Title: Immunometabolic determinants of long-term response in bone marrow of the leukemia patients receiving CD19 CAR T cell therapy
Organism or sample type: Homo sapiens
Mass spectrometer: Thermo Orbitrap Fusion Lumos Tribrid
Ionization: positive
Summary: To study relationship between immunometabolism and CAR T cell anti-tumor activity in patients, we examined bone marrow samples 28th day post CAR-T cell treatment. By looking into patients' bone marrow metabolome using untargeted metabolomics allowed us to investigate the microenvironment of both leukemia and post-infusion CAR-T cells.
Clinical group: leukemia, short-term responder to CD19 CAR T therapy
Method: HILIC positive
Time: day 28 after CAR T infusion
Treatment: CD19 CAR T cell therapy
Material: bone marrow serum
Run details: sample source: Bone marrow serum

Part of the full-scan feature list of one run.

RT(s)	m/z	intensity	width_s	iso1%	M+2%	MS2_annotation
438	182.0811	3.7e6	3	9	-	Tyrosine, C9H11NO3 [M+H]+
439	126.1364	9.7e7	4	0	1
439	116.0706	4.0e7	3	5	-
439	180.0492	1.2e7	3	4	-
439	158.0672	8.8e6	3	-	-	C4H8N5O2+
439	127.1397	5.3e6	4	12	-
439	98.0576	1.2e7	2	3	-
439	317.2115	6.6e6	2	-	-
439	307.1457	4.1e6	2	-	-
439	391.1641	3.4e6	2	-	-
439	226.0452	2.6e6	3	-	-
440	170.1003	1.5e8	2	5	-
440	334.1065	1.1e8	2	10	2
440	160.0345	4.2e7	3	6	-
440	252.1034	3.0e7	2	8	-
440	416.1095	2.4e7	2	-	-
440	162.0501	2.2e7	2	5	-
440	498.1122	1.7e7	2	14	-
440	326.0562	1.6e7	2	11	-
440	399.2143	9.0e6	2	-	-
440	242.0376	9.0e6	3	10	-
440	202.0311	4.9e6	4	-	-
440	389.1486	4.7e6	2	-	-
440	408.0593	3.6e6	2	-	-
440	244.0533	3.4e6	2	-	-
440	169.0941	2.9e6	2	-	-
440	333.1003	1.8e6	2	-	-
440	324.0407	2.6e7	3	11	-
440	580.1153	8.1e6	2	-	-
440	406.0437	7.7e6	3	9	-
440	488.0465	6.7e6	3	-	-
440	570.0494	3.6e6	3	-	-
440	284.0342	3.0e6	3	-	-
440	662.1183	2.9e6	2	-	-
441	244.9541	1.8e6	12	-	-
442	269.0206	3.6e6	7	-	-
442	186.9852	3.0e6	9	-	-
442	187.0085	1.8e6	8	-	-
443	761.0160	1.5e7	7	23	-
443	680.0167	5.2e6	6	-	-
443	104.9923	2.9e8	9	2	-
443	178.2896	6.4e6	4	-	-
443	350.9813	2.8e6	6	-	-
443	432.9767	2.4e6	6	-	-
444	268.9986	1.3e9	7	7	1
444	186.9954	5.7e8	8	4	1
444	515.0073	1.9e8	7	-	-
444	517.0122	6.4e6	7	12	-
444	228.0105	5.6e6	2	-	-
444	392.0166	4.3e6	2	-	-
445	351.0015	3.9e8	7	9	2
445	433.0045	3.6e8	7	11	3
445	597.0107	6.4e7	7	16	4
445	679.0132	2.6e7	7	-	-
445	254.9828	3.1e6	7	-	-
445	333.9920	2.7e6	2	-	-
445	638.0125	1.9e6	3	-	-
445	516.0108	2.6e7	7	-	-
445	104.9958	2.7e6	9	-	-
446	187.0034	2.3e6	10	-	-
446	225.0347	6.8e6	3	-	-
446	135.0028	2.0e6	10	-	-
446	285.0557	1.8e6	3	-	-
450	174.0138	5.0e6	3	-	-
450	338.0201	4.6e6	4	11	-
450	256.0170	3.6e6	3	-	-
450	420.0232	2.6e6	3	15	-
452	353.0106	1.5e7	4	11	-
452	167.0229	5.4e7	3	4	1
452	189.0047	3.7e7	3	4	1
452	271.0077	2.2e7	4	6	2
452	333.0386	1.9e7	2	8	-
452	355.0203	1.4e7	2	-	-
452	311.0568	1.4e7	2	-	-
452	437.0231	2.5e6	3	-	-
452	249.0261	2.2e6	3	-	-
453	126.1365	2.5e6	9	-	-
455	433.0045	4.7e7	4	11	-
455	515.0073	2.1e7	4	12	-
455	597.0106	5.5e6	4	18	-
455	679.0131	2.1e6	4	19	-
456	312.0408	6.1e6	3	10	11
456	394.0437	2.0e6	3	9	24
456	148.0346	6.1e6	3	6	-
458	167.0229	2.2e7	2	4	-
458	189.0047	1.9e7	2	4	1
458	271.0077	1.1e7	3	7	2
458	333.0386	7.5e6	2	-	-
458	355.0203	5.8e6	2	-	-
458	311.0567	4.5e6	2	-	-
462	126.1365	2.0e6	22	-	-
462	217.1047	1.8e6	31	-	-
465	117.0659	2.3e6	4	5	-	C4H9N2O2+
469	203.1390	3.5e6	4	9	-	C9H19N2O3+
469	225.1211	1.9e6	5	9	-
478	266.0975	2.1e6	3	11	-
478	184.0944	4.8e7	4	7	1
479	103.0389	2.2e6	2	-	-	C4H7O3+
479	162.1125	8.2e8	4	8	-	C7H16NO3+
479	323.2176	5.6e6	3	13	-	C14H31N2O6+
479	102.0913	2.7e6	4	-	-	C5H12NO+
479	163.1092	2.6e6	4	-	-
479	176.0294	2.0e6	4	-	-
480	132.0656	1.2e7	4	6	-
480	134.0188	7.4e6	5	2	-
481	90.0549	1.7e7	5	3	-
482	133.0799	6.5e6	2	8	-
482	263.1464	2.8e6	3	-	-
483	132.0767	1.5e8	4	0	-
483	154.0587	2.0e7	3	4	-
483	136.0481	1.1e7	3	4	-
483	176.0407	6.5e6	4	4	-
483	188.1030	3.2e6	4	7	-	C7H14N3O3+
483	307.1104	2.3e6	3	10	-
483	329.0922	2.2e6	4	9	-
486	104.9923	4.9e6	10	3	-
486	186.9954	3.5e6	8	4	-
486	268.9985	1.9e6	8	7	-
491	229.1548	3.2e6	8	12	-	C11H21N2O3+
491	305.0698	3.0e6	3	8	-
492	118.0611	8.4e6	3	3	5	C3H8N3O2+
492	164.0293	7.2e6	8	5	-
492	120.0655	2.4e7	5	4	1	C4H10NO3+
492	83.0604	1.2e7	2	5	-	C4H7N2+
492	102.0549	4.9e6	5	5	-
493	129.0659	1.2e8	4	6	-	C5H9N2O2+
493	74.0600	4.6e6	4	4	-
493	83.0604	1.2e7	3	5	-	C4H7N2+
493	407.1650	1.1e7	3	16	2
493	151.0478	9.4e6	3	6	-	C5H8N2NaO2+
493	173.0298	6.0e6	4	5	-
495	160.1333	6.4e7	4	9	-	C8H18NO2+
496	104.9923	2.1e6	4	-	-
498	416.2129	2.1e6	4	16	-
498	217.1296	3.0e6	4	8	-
499	148.0427	3.1e6	3	6	4	C5H10NO2S+
499	132.0767	1.9e6	3	-	-	Creatine, C4H9N3O2 [M+H]+
500	146.1176	3.3e7	3	7	-	C7H16NO2+
500	190.9927	2.7e6	3	6	-
500	377.1417	2.3e6	3	16	-
500	372.1863	1.9e6	3	14	-
505	104.9923	2.1e6	7	2	-
506	264.1595	9.1e6	27	16	-	C15H22NO3+
509	280.0921	6.8e7	3	8	1
509	197.1033	9.3e6	3	9	-	C8H13N4O2+
509	448.1431	3.2e6	2	13	-
509	221.0187	2.8e6	3	-	-
509	537.1946	2.0e6	3	19	-	C16H40N2NaO12P2+
509	296.0661	1.8e6	3	-	-
509	258.1102	2.3e8	3	9	1	C8H21NO6P+
509	104.1070	4.9e6	3	5	-
509	515.2127	2.5e6	2	-	-	C16H41N2O12P2+
510	147.0765	3.1e8	3	6	1	Glutamine, C5H10N2O3 [M+H]+
510	130.0499	2.1e8	3	0	1	C5H8NO3+
510	131.0531	1.2e7	3	2	-
510	101.0709	4.0e6	2	4	-	C4H9N2O+
510	148.0733	2.1e6	3	-	-
511	84.0444	4.3e7	3	5	-	C4H6NO+
511	169.0584	2.5e7	6	6	1
511	151.0477	2.7e6	6	5	-
511	152.0318	2.1e6	6	5	-	C5H7NNaO3+
512	191.0403	7.6e6	6	5	-
513	84.0445	1.2e7	3	-	-	C4H6NO+
513	359.0914	2.8e6	6	11	-
514	106.0499	5.7e6	4	4	-	SERINE, C3H7NO3 [M+H]+
516	290.1600	3.8e6	2	14	-	C13H24NO6+
518	133.0608	2.1e7	4	4	1
518	365.1052	4.5e6	3	14	3
518	155.0427	4.3e6	2	3	-
518	177.0247	3.9e6	4	4	-
519	229.1184	5.7e6	15	10	-
520	216.0632	2.5e6	2	5	-
520	238.0453	2.1e6	2	5	-
521	198.0850	3.6e7	4	6	1
521	176.1031	3.5e7	4	6	1	Citrulline, C6H13N3O3 [M+H]+
521	159.0765	2.0e7	4	6	1
521	220.0670	4.0e6	4	6	-
521	113.0709	2.0e6	4	5	-
521	373.1808	1.8e6	2	15	-	C12H26N6NaO6+
533	199.0012	3.2e6	28	-	-
534	262.1286	3.0e6	2	11	-	CAR 4:1;O2, C11H19NO6 [M+H]+
535	286.0334	2.0e6	12	10	35
536	84.0443	2.6e6	2	-	-	C4H6NO+
537	170.0924	8.1e7	4	8	-	C7H12N3O2+
537	192.0244	3.1e6	2	5	-
537	124.0869	2.4e6	5	8	-	C6H10N3+
537	125.0709	2.0e6	8	6	-	C6H9N2O+
537	148.0605	9.2e7	3	0	1	glutamic acid, C5H9NO4 [M+H]+
537	156.0767	2.2e7	9	6	1	histidine, C6H9N3O2 [M+H]+
537	130.0499	2.0e7	3	6	-
537	203.1502	1.4e7	4	8	-	C8H19N4O2+
537	149.0636	5.0e6	3	17	-
537	110.0712	4.8e6	9	5	-	C5H8N3+
537	102.0549	4.0e6	3	5	-
538	84.0444	1.4e7	2	4	-	C4H6NO+
540	280.9643	1.9e6	4	4	-
540	309.9736	1.8e6	5	5	41
541	219.0977	3.7e6	2	9	-	Gamma-Glutamylalanine, C8H14N2O5 [M+H]+
541	111.0552	3.7e6	8	5	-	C5H7N2O+
542	293.0982	9.1e6	3	11	2	EDTA, C10H16N2O8 [M+H]+
